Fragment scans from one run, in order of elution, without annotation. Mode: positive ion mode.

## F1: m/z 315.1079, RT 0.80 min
105.032	45
141.052	5
149.059	100
150.062	15
177.088	66
178.092	14
179.103	6
180.073	5
210.123	5
225.075	5
250.031	5
256.005	5
271.027	7
313.166	12

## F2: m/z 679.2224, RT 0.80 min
262.184	4
324.069	4
337.102	81
338.105	17
339.109	4
353.207	4
365.037	4
365.132	100
366.135	44
366.238	4
367.136	8
368.155	5
381.107	4
658.180	4

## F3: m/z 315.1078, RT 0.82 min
105.034	24
123.044	5
145.929	3
149.058	100
150.061	20
161.940	4
177.088	26
178.092	8
254.254	3
313.076	3
313.161	5

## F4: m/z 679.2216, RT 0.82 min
337.100	69
338.105	14
339.107	5
365.133	100
366.136	28
367.141	4
383.135	3

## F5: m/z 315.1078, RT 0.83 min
105.031	42
106.037	8
135.116	5
148.893	5
148.988	5
149.058	100
150.062	30
151.065	7
177.089	77
178.091	17
179.103	5
183.092	6
235.236	5
313.157	11

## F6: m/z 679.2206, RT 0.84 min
163.078	3
337.005	5
337.102	69
338.104	11
339.104	5
340.103	4
365.132	100
366.097	4
366.137	28
367.137	7
466.082	3
551.010	3

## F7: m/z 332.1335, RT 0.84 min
105.032	26
106.036	6
149.058	100
150.060	16

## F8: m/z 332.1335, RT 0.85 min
105.031	24
149.058	100
150.061	10

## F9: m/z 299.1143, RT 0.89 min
105.010	9
105.032	32
123.114	9
157.090	9
172.916	9
177.088	100
178.090	21
230.081	11
257.242	44
258.247	12
261.255	9
275.258	15
276.269	12
281.175	11

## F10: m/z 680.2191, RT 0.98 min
337.102	61
338.102	8
365.133	100
366.136	31
367.139	6

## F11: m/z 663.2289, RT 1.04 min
241.937	8
301.157	8
318.074	7
337.099	13
353.069	8
365.131	100
366.134	31
367.145	9
369.869	7
491.041	7
563.089	7
568.925	8
579.464	7
637.535	9

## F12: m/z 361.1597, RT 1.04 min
105.032	25
106.035	5
163.074	100
164.075	10

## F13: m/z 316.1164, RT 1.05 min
105.032	25
149.058	100
150.061	18
177.089	28
178.092	6
299.249	3

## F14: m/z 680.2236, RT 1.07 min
149.059	3
337.103	62
338.106	8
339.104	4
365.134	100
366.134	26
367.134	9

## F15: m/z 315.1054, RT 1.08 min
95.088	5
97.967	4
105.032	31
106.036	13
149.058	100
150.062	17
177.089	39
178.090	14
179.098	4
215.022	4
270.164	4
277.172	4
295.187	5
313.163	6

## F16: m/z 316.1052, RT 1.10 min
105.032	29
107.037	4
123.044	3
137.025	4
149.058	100
150.061	12
171.968	4
177.087	46
183.098	3
205.027	4
209.049	5
236.100	4
238.099	5
298.300	4

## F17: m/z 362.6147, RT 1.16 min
105.032	24
107.035	4
163.073	100
164.077	18
250.078	4
343.149	13

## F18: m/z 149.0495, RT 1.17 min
105.032	100
106.038	38
124.012	16
124.038	16
129.018	18
132.002	11
133.033	17

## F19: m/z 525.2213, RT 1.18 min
125.097	6
143.123	8
183.092	6
210.977	8
294.975	8
337.105	16
365.134	100
366.135	34
367.133	9
390.165	7
392.224	7
399.071	7
420.671	6
491.878	7

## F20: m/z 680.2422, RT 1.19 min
180.997	3
243.101	4
276.035	3
335.907	3
337.102	48
338.104	19
365.132	100
366.138	31
367.141	7
368.143	3
381.099	3
401.003	3
429.085	4
445.124	4

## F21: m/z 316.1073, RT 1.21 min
105.032	29
105.063	4
106.034	10
149.058	100
150.060	23
151.063	3
157.083	7
177.088	38
178.087	6
214.914	3
267.260	3
269.054	3
273.040	4
314.161	4

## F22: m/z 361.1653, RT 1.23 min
105.032	40
106.034	4
135.845	3
163.073	100
164.076	18
232.079	4

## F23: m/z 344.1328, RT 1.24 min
105.032	31
163.073	100
164.077	16
165.077	4
183.095	7
247.057	3

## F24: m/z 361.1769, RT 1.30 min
105.033	25
163.074	100
164.077	12
177.086	4

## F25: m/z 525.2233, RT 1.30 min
139.144	8
163.078	8
166.029	8
205.073	8
221.987	7
222.055	8
337.024	8
337.104	12
365.134	100
366.134	15
368.143	8
395.014	7
452.483	8
510.141	7

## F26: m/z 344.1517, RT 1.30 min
105.032	53
106.037	5
151.998	3
163.073	100
163.128	3
164.075	21
183.097	20
183.138	4
184.100	4
216.029	3
247.954	4
311.218	3

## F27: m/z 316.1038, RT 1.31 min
91.053	4
105.032	36
106.036	13
128.103	4
149.058	100
150.062	22
151.060	6
163.076	4
177.089	31
178.091	4
215.022	6
223.129	4
248.076	5
255.913	5

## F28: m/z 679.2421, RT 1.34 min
153.014	4
162.898	4
286.016	4
307.982	4
337.101	68
338.106	10
353.170	4
365.090	4
365.133	100
366.136	50
367.140	10
485.076	4
574.597	4
659.548	4

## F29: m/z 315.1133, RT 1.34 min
105.032	23
106.034	4
149.058	100
150.063	7
177.089	18
237.103	3
292.067	4
313.157	4

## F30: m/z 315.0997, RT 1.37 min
98.932	4
105.032	37
106.036	4
114.964	4
133.995	4
149.058	100
150.062	10
154.074	3
167.107	3
177.090	26
178.091	4
225.218	3
295.204	3
313.158	8

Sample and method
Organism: Homo sapiens
Instrument: maXis
This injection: material: skin swab
Project: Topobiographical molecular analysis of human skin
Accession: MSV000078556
